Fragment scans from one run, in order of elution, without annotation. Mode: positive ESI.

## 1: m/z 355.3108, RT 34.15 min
moz = [103.096,175.104,233.118,235.148,253.187,267.145,281.285,285.259,295.238,296.360,299.142,309.379,310.381,313.263,319.349,320.338,324.405,326.402,327.399,336.336,337.325,338.298]
int = [5,8,30,8,12,12,11,7,13,6,68,7,5,10,11,5,7,15,20,15,100,15]

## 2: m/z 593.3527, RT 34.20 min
moz = [184.138,307.265,308.315,309.333,323.331,327.351,455.363,473.361,489.448,505.484,531.578,533.586,534.794,535.493,549.604,557.509,574.623,575.483,576.508,577.263,584.490,585.160]
int = [6,16,35,50,4,5,5,6,5,5,6,12,6,13,6,10,8,100,15,19,5,12]

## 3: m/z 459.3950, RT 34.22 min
moz = [175.036,255.241,321.291,328.386,331.326,339.325,341.322,342.323,361.296,381.394,384.203,385.377,399.366,400.396,401.360,403.337,413.388,414.288,417.394,423.319,441.387,442.376]
int = [12,6,6,15,5,12,5,5,4,7,5,9,19,8,26,80,13,5,8,10,100,30]

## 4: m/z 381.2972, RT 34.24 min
moz = [181.130,191.203,195.232,207.255,237.207,247.241,269.303,277.301,293.344,297.245,304.315,309.256,310.670,319.392,321.196,322.761,325.274,337.385,353.360,362.750,363.370,364.423]
int = [4,5,5,10,4,6,7,4,7,8,5,5,5,4,12,9,8,5,5,11,100,22]

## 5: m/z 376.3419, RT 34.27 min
moz = [113.089,123.127,193.152,243.153,249.210,265.192,270.301,299.342,302.353,303.270,313.356,314.262,317.196,318.223,321.170,322.190,340.287,341.228,348.361,349.362,358.348,359.348]
int = [6,6,6,16,7,10,12,11,7,7,11,12,7,14,73,9,17,20,13,6,100,90]

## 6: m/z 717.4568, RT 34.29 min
moz = [117.071,124.937,125.000,135.080,149.096,163.148,184.073,185.076,191.143,329.242,435.186,463.217]
int = [4,5,4,22,14,8,100,5,91,17,4,6]

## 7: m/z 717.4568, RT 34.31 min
moz = [191.040,532.207,588.416,635.499,644.376,699.736,700.485]
int = [7,8,4,4,29,25,100]

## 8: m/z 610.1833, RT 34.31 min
moz = [149.045,167.056,221.084,239.095,281.051,285.010,299.062,324.229,342.240,344.977,355.070,400.985,415.037,418.996]
int = [15,6,23,17,12,29,21,5,4,5,100,11,10,8]

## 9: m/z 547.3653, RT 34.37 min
moz = [309.227,339.337,405.305,409.314,425.300,427.274,429.334,443.462,471.385,473.243,485.318,487.469,489.427,491.365,503.214,511.403,512.452,515.495,528.516,529.441,530.388,538.263]
int = [5,7,4,5,6,7,5,7,5,5,6,7,16,5,5,9,6,5,13,100,39,5]

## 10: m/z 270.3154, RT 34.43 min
moz = [71.095,96.105,113.071,123.070,143.002,155.117,156.170,192.226,197.126,199.188,206.203,210.105,216.265,224.190,228.099,234.269,237.198,238.236,242.157,252.190,253.154,270.312]
int = [21,1,3,2,1,1,1,1,2,1,1,3,2,2,3,6,1,2,1,33,22,100]

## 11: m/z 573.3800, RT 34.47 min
moz = [286.299,435.351,442.266,451.382,457.346,472.681,488.336,497.281,510.444,513.397,514.672,515.469,517.416,525.424,529.579,530.400,537.359,538.316,543.699,554.499,555.427,556.419]
int = [7,6,5,7,5,5,6,10,8,15,5,21,14,5,12,5,8,7,8,22,100,19]

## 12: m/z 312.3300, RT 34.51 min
moz = [108.066,167.882,182.186,199.775,206.247,207.143,220.227,228.280,233.281,234.185,239.291,250.279,252.106,253.234,254.242,256.292,257.115,276.305,277.302,284.259,294.227,295.250]
int = [4,4,9,6,7,4,6,5,6,11,14,4,13,7,7,100,4,16,4,7,62,29]

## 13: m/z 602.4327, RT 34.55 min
moz = [299.324,394.341,489.574,490.365,497.475,498.433,504.581,514.039,515.477,517.354,525.281,526.491,543.500,544.420,546.415,556.699,557.580,558.671,566.306,567.445,584.440,585.533]
int = [75,6,9,7,15,6,7,5,44,5,6,5,6,20,13,7,13,7,6,10,100,74]

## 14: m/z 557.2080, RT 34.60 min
moz = [183.158,207.197,299.245,340.063,371.246,446.392,479.250,497.545,511.569,521.481,538.522,539.696,540.317,548.199]
int = [13,5,9,12,9,4,4,5,3,4,24,74,100,4]

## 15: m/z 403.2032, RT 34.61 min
moz = [291.154,329.255,347.218,366.388,367.418,384.411,385.371]
int = [3,9,100,6,4,19,22]

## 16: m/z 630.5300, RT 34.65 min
moz = [475.485,476.464,518.479,519.497,612.454]
int = [7,15,100,20,6]

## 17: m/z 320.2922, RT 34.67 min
moz = [123.040,166.133,193.136,194.199,201.122,205.203,208.261,235.020,237.188,249.269,252.143,260.085,261.283,262.110,265.034,275.314,278.265,283.102,285.225,301.350,302.254,303.189]
int = [16,5,9,9,4,11,6,4,9,5,7,10,8,9,75,11,9,8,17,32,100,62]

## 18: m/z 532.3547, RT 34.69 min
moz = [232.059,232.985,234.076,447.408,474.360,475.471,476.382,489.275,497.343,514.344,515.434]
int = [100,6,7,3,4,4,13,6,4,25,13]

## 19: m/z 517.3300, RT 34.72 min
moz = [347.140,348.144,349.146,403.203,404.206,405.209,460.269,461.272,517.336]
int = [4,16,15,9,59,100,12,46,7]

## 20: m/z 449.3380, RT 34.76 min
moz = [181.110,329.051,361.350,363.380,371.378,375.295,389.283,391.322,392.390,393.293,405.446,408.435,413.402,421.299,431.438,432.334,433.305]
int = [3,8,4,3,3,8,19,12,4,13,5,4,15,5,100,13,5]

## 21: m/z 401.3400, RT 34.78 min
moz = [193.059,221.210,233.197,247.216,253.246,257.243,261.237,271.183,275.276,287.302,301.244,311.302,312.367,341.147,343.234,345.260,355.311,360.170,365.312,383.335,384.318,401.338]
int = [6,3,6,5,5,5,4,6,4,5,5,7,5,6,7,4,7,3,45,100,10,41]

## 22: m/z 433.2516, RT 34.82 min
moz = [320.996,322.972,373.335,375.452,377.253,415.417,416.312]
int = [20,14,5,4,100,25,8]

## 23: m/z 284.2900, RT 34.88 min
moz = [97.069,125.094,152.138,155.192,158.176,202.144,214.030,223.070,224.199,225.144,238.253,242.218,248.314,249.267,256.175,266.168,267.141,275.328]
int = [4,5,4,3,7,4,4,5,32,4,5,10,18,4,4,100,36,7]

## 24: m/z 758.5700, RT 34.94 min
moz = [184.005,270.274,281.048,341.202,355.143,415.173,429.187,433.317,489.475,503.089,504.151,617.720,698.617,699.584,700.593,740.589,741.597]
int = [100,30,29,5,6,5,19,8,8,28,4,3,4,6,4,17,7]

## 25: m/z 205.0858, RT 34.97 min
moz = [109.129,119.089,135.107,143.114,145.136,146.944,149.131,177.170,187.143,200.122,203.134]
int = [5,3,39,11,14,23,100,17,74,9,4]

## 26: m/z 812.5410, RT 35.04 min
moz = [184.025,207.981,454.308,473.352,474.272,528.444,605.647,627.613,645.730,714.746,725.618,726.299,727.570,753.673,754.750,794.554,795.715]
int = [11,80,6,3,6,3,93,52,11,44,100,4,5,12,5,7,3]

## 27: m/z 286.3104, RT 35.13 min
moz = [84.120,152.193,154.172,159.081,166.100,174.138,177.078,198.129,206.184,208.193,225.149,226.163,229.224,240.293,244.200,250.277,251.139,258.297,267.241,269.188]
int = [6,6,6,6,6,8,29,6,6,5,9,15,9,10,23,6,9,11,12,100]

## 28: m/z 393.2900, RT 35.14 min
moz = [109.066,113.071,114.090,123.039,149.032,150.001,150.997,167.018,167.981,169.087,260.872,262.116,263.112,274.333,279.287,280.154,281.184,333.316,335.349,357.336,375.336,376.306]
int = [6,33,22,8,65,55,43,13,11,9,11,14,25,7,20,85,100,15,59,9,86,17]

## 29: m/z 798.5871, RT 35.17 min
moz = [110.019,120.965,162.956,184.073,207.998,266.981,270.315,591.527,617.743,737.464,739.464,768.964]
int = [4,4,8,100,30,3,10,8,3,4,3,3]

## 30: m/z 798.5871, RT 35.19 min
moz = [184.192,207.965,363.320,485.310,514.341,515.382,529.423,591.403,612.779,615.614,626.666,657.730,675.650,700.744,711.599,713.659,735.481,738.618,739.640,755.659,780.574,781.683]
int = [13,13,6,5,8,6,40,7,6,12,6,15,6,11,14,15,8,11,100,9,66,17]

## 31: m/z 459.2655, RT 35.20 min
moz = [146.118,282.280,291.078,300.290,301.292,318.300,319.303,347.141,384.348,385.350,402.358,403.203,403.360,459.268]
int = [18,3,9,7,3,29,11,50,9,4,14,100,7,7]

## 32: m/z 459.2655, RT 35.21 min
moz = [202.134,318.371,384.416,385.454,403.282,404.220,440.526,441.403,442.293]
int = [4,12,22,11,100,4,6,10,5]

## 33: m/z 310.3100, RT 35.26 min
moz = [83.077,117.069,123.101,127.832,142.173,156.155,166.178,170.206,184.238,198.242,205.179,207.253,212.244,221.158,222.228,226.249,231.111,240.240,250.283,254.291,292.270,293.309]
int = [13,7,14,9,9,24,10,19,37,42,6,9,76,7,8,73,8,100,12,99,77,91]

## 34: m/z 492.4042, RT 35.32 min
moz = [280.260,285.302,361.330,364.265,372.353,384.112,407.335,408.152,418.363,419.215,431.888,434.361,436.443,447.410,448.500,456.411,457.318,474.439,475.400,476.395,484.129,492.403]
int = [4,11,4,4,5,4,5,4,4,4,9,5,4,7,6,6,6,100,52,4,4,82]

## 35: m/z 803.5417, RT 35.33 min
moz = [413.300,618.758,785.599]
int = [100,9,11]

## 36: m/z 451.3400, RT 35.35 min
moz = [123.140,151.111,193.154,235.165,265.222,279.327,329.314,333.103,337.315,349.394,366.177,373.437,391.295,392.330,393.419,405.421,409.423,410.358,419.464,432.823,433.439,434.393]
int = [3,4,3,3,3,3,4,3,4,4,4,3,22,18,4,3,6,4,5,8,100,10]

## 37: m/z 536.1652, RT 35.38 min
moz = [91.054,117.070,149.045,167.055,221.084,223.063,225.043,239.095,257.047,281.051,283.263,299.062,326.965,341.017,344.976,359.028,415.036]
int = [5,10,58,22,10,8,8,8,4,52,11,100,6,6,31,12,17]

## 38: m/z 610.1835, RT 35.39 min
moz = [149.045,167.055,221.084,239.095,266.999,281.051,285.010,299.062,344.977,355.070,400.985,415.037,418.995]
int = [16,6,24,17,3,11,28,22,5,100,10,10,9]

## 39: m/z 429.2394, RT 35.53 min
moz = [179.052,193.100,207.134,209.014,221.106,291.191,307.255,309.172,311.236,317.321,318.874,331.350,341.033,351.242,359.036,369.343,371.165,373.369,383.288,393.239,411.219,412.066]
int = [7,5,7,7,5,6,9,29,5,4,63,4,100,8,7,8,8,7,4,7,63,5]

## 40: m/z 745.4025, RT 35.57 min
moz = [184.002,193.060,207.161,217.112,295.198,297.157,309.231,313.203,321.246,399.227,401.239,417.345,501.403,503.315,505.272,521.360,604.658,607.489,623.398,625.443,667.464,727.471]
int = [5,45,6,6,25,22,7,34,11,57,25,15,9,100,25,12,23,6,85,47,9,14]

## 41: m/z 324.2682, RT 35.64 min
moz = [91.054,95.086,97.101,109.101,123.117,232.111,233.120,282.315,324.268]
int = [1,1,1,1,1,2,1,1,100]

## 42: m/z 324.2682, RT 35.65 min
moz = [95.131,126.085,168.213,184.162,193.236,195.192,204.259,220.155,226.279,232.102,233.069,240.299,246.202,254.304,264.210,265.285,266.293,268.324,279.295,289.307,306.309,307.130]
int = [9,5,5,5,7,6,5,7,12,7,10,13,9,10,15,8,21,9,10,7,100,25]

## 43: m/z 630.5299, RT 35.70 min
moz = [475.441,476.476,518.481]
int = [8,11,100]

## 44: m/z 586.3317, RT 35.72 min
moz = [179.075,205.109,207.215,219.155,221.172,261.188,325.253,337.320,351.280,429.347,445.935,447.314,464.364,568.400,569.403]
int = [18,4,4,21,26,17,12,9,58,100,5,83,28,14,8]

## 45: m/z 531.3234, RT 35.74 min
moz = [419.283,475.316,475.924]
int = [10,100,5]

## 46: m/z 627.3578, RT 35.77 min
moz = [339.270,341.374,386.285,423.459,442.471,471.358,496.901,505.270,509.346,533.478,541.344,542.303,551.426,553.531,554.454,555.645,567.290,568.257,569.185,581.479,609.372,610.517]
int = [9,11,7,7,9,17,10,10,8,7,7,8,10,22,11,10,17,19,26,7,100,21]

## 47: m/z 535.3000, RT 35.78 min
moz = [117.070,129.122,131.064,193.137,205.149,207.064,221.123,233.212,235.170,309.272,311.144,335.223,337.272,413.233,415.289,457.399,475.471,477.428,499.448,516.624,517.530,518.299]
int = [13,10,6,10,8,69,5,11,4,13,36,10,20,100,94,8,7,8,5,8,85,7]

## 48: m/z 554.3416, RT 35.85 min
moz = [117.084,129.093,207.103,221.080,235.151,311.268,325.187,441.334,518.741,519.407,535.661,536.515,537.439]
int = [4,4,100,27,5,7,10,12,7,42,4,17,18]

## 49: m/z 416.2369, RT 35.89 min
moz = [207.205,220.172,283.305,297.280,303.235,311.358,312.256,324.362,325.246,326.293,331.178,338.358,339.255,353.289,356.246,359.336,370.414,371.408,381.355,397.470,398.404,399.283]
int = [8,35,6,9,6,7,12,10,100,13,6,8,7,8,6,7,6,13,9,31,49,57]

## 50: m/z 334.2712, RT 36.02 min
moz = [97.124,99.099,101.122,109.116,111.056,113.124,123.079,153.114,163.151,167.138,169.143,171.092,176.166,203.087,208.250,257.193,274.196,288.292,289.205,299.173,316.271,317.316]
int = [10,6,12,6,6,13,7,5,6,9,11,18,6,8,7,5,9,17,7,8,100,46]

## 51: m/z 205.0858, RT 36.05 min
moz = [121.131,135.148,143.142,146.931,149.137,161.104,163.173,177.184,187.208,200.117]
int = [13,13,11,22,100,4,25,22,34,19]

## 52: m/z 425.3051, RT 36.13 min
moz = [267.288,285.171,301.324,313.262,323.291,341.306,365.338,369.274,370.220,397.407,406.496,407.376,408.303]
int = [4,4,3,9,5,25,4,100,3,5,12,32,5]

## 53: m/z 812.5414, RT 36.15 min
moz = [183.965,207.954,454.244,473.323,528.299,605.619,627.584,645.660,714.623,725.583,726.440,727.555,753.515,754.619,794.641]
int = [6,75,6,4,3,95,45,8,43,100,4,5,11,5,9]

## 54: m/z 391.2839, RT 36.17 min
moz = [71.097,113.091,149.043,167.017,261.133,279.146,373.409]
int = [15,29,91,15,15,100,3]

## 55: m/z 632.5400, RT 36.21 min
moz = [476.503,477.521,478.500,518.549,519.552,520.525]
int = [11,18,9,12,76,100]

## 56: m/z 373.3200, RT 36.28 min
moz = [111.084,128.982,129.990,131.022,147.027,148.018,149.000,241.116,242.123,243.135,259.133,260.188,261.164,355.293]
int = [4,20,16,8,17,13,11,9,18,22,18,72,100,8]

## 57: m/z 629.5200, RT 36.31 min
moz = [364.366,431.393,461.379,474.492,475.544,476.477,487.566,517.482,518.468,543.567,599.592,611.561]
int = [4,22,4,3,8,7,8,100,19,41,9,11]

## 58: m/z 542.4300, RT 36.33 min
moz = [102.091,123.117,124.120,125.123,283.263,284.266,285.269,300.289,301.293,302.296,340.321,341.324,342.327,368.343,542.432]
int = [3,56,31,4,8,10,7,4,7,4,56,99,100,5,87]

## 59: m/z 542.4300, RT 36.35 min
moz = [123.068,284.226,340.353,341.337,342.342,423.492,424.466,507.468,524.330,525.399]
int = [4,5,51,100,68,4,4,3,6,9]

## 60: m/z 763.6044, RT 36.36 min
moz = [120.965,184.073,185.077,186.078,427.185,479.191,578.530,708.794]
int = [3,100,30,22,3,3,4,3]

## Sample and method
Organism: Homo sapiens
Acquired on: LTQ Orbitrap Velos
Preparation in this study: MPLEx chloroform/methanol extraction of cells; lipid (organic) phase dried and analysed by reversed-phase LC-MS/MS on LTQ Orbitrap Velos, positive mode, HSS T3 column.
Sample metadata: treatment: icMERS-CoV infection; extract: MPLEx chloroform/methanol, lipid phase; material: primary human airway epithelial cells; time: 12 h; method: lipidomics, positive mode, LC-MS/MS, LTQ Orbitrap Velos
Title: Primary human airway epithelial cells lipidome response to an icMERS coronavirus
